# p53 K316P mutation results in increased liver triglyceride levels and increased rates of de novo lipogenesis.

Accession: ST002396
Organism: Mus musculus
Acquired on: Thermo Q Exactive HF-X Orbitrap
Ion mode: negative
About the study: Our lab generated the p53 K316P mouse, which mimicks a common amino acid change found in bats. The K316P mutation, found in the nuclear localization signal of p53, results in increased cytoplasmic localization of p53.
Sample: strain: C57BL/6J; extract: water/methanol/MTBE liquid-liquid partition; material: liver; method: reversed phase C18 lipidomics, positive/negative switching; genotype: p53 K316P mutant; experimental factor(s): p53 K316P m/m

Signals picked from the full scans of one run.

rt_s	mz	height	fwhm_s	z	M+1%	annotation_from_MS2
564	840.533	4.1e6	12	1	47
564	728.525	2.7e6	9	1	61
564	1724.111	2.5e6	9	1	125
564	1632.123	2.4e6	10	1	118
564	1547.083	1.7e6	7	-	-
564	719.467	1.4e6	8	-	-
566	850.562	9.3e8	8	1	52
566	790.541	3.0e8	8	1	50	C45H78NO8P [M-H]-
566	1656.124	1.3e8	7	1	102
566	1544.072	7.6e6	9	1	85
566	1595.106	3.1e6	7	1	117
566	327.233	3.0e6	7	-	-
566	480.310	1.1e6	9	-	-
567	1682.140	2.5e7	6	1	102
567	1620.115	1.2e6	9	-	-
567	1646.099	1.2e6	12	-	-
568	876.578	1.1e8	8	1	56	C48H82NO8P [M+HCOO]-
568	816.556	3.5e7	8	1	53
568	867.552	1.8e6	12	1	44
570	738.509	1.2e8	6	1	44
570	712.494	6.0e7	5	1	42	PE 34:3, C39H72NO8P [M-H]-
570	771.520	2.2e7	6	1	50
570	871.535	1.8e7	6	1	44	PI 37:4, C46H81O13P [M-H]-
570	773.534	1.1e7	6	1	54
570	724.494	7.6e6	4	1	63	PE 35:4, C40H72NO8P [M-H]-
570	799.551	7.4e6	6	-	-	PG 38:3, C44H81O10P [M-H]-
570	736.494	5.7e6	6	1	54	PE 36:5, C41H72NO8P [M-H]-
570	720.498	2.4e6	5	-	-
570	1708.156	2.2e6	5	1	98
570	602.483	1.8e6	5	-	-
571	740.548	1.8e8	6	1	44
571	750.509	3.4e7	5	1	52	PE 37:5, C42H74NO8P [M-H]-
571	265.148	1.5e7	6	-	-
571	745.505	8.2e6	6	1	41	PG 34:2, C40H75O10P [M-H]-
571	869.557	5.1e6	5	1	63
571	897.552	4.5e6	5	-	-
571	309.174	4.4e6	5	-	-
571	814.565	4.0e6	9	1	69
571	770.515	2.8e6	6	-	-
571	809.517	2.7e6	8	-	-
571	325.184	2.6e6	5	-	-
571	797.535	2.4e6	5	-	-
571	886.555	2.4e6	16	-	-
571	337.205	2.0e6	4	-	-
571	754.542	1.8e6	10	1	61
571	339.200	1.7e6	5	-	-
571	503.372	1.7e6	5	-	-
571	834.528	1.3e6	8	-	-
571	441.253	1.3e6	5	-	-
571	833.520	1.3e6	4	-	-
572	293.179	5.7e6	6	-	-
572	397.226	2.8e6	5	-	-
572	353.201	2.8e6	5	-	-
572	311.169	2.6e6	5	-	-
572	733.504	1.6e6	5	-	-
572	1547.104	1.5e6	5	-	-
572	858.525	1.4e6	5	-	-
572	1182.825	1.2e6	8	-	-
574	902.593	6.1e6	6	1	58	C50H84NO8P [M+HCOO]-
575	776.523	2.6e6	6	1	40
576	909.551	3.7e7	6	1	61	PI 40:6, C49H83O13P [M-H]-
576	830.497	1.0e7	5	1	51
576	1568.070	9.7e6	6	1	99
576	1594.089	3.1e6	6	1	97
576	753.543	2.0e6	13	-	-
577	1526.025	9.2e7	6	1	96
577	762.123	6.5e6	8	1	49
579	762.509	1.0e9	8	1	48	C43H73NO8P-
579	452.279	2.7e6	8	-	-
580	1544.071	1.3e8	8	1	99
580	1552.039	1.7e7	7	1	102
580	327.233	5.4e6	8	-	-
580	218.724	4.3e6	8	-	-
580	1494.057	3.3e6	6	1	105
581	826.562	7.8e8	8	1	51
581	766.541	2.6e8	8	1	48
581	788.525	2.2e8	8	1	51
581	1608.122	9.4e7	7	1	101
581	1570.086	5.8e7	8	1	99
581	1578.053	3.5e6	7	1	83
581	303.233	2.5e6	7	-	-
583	852.577	1.7e8	7	1	52	PC 38:5, C46H82NO8P [M+HCOO]-
583	792.556	5.1e7	8	1	49
583	1634.137	3.5e7	7	1	93
583	776.546	2.2e7	8	1	38
583	769.549	9.4e6	7	-	-
583	716.525	8.0e6	8	1	39
583	1596.102	7.0e6	9	1	113
583	1558.103	5.7e6	5	1	86
583	826.136	3.8e6	9	-	-
583	894.549	2.6e6	9	-	-
584	747.567	4.2e7	6	1	47
584	687.546	3.6e7	6	1	48
584	1529.131	8.6e6	5	1	111
584	1465.076	4.9e6	7	1	104
584	1660.155	4.8e6	5	1	130
585	782.639	6.1e6	5	-	-
585	722.618	4.7e6	5	-	-
587	834.530	7.1e7	6	1	54	C46H77NO10P-
587	1584.122	1.8e7	6	1	92
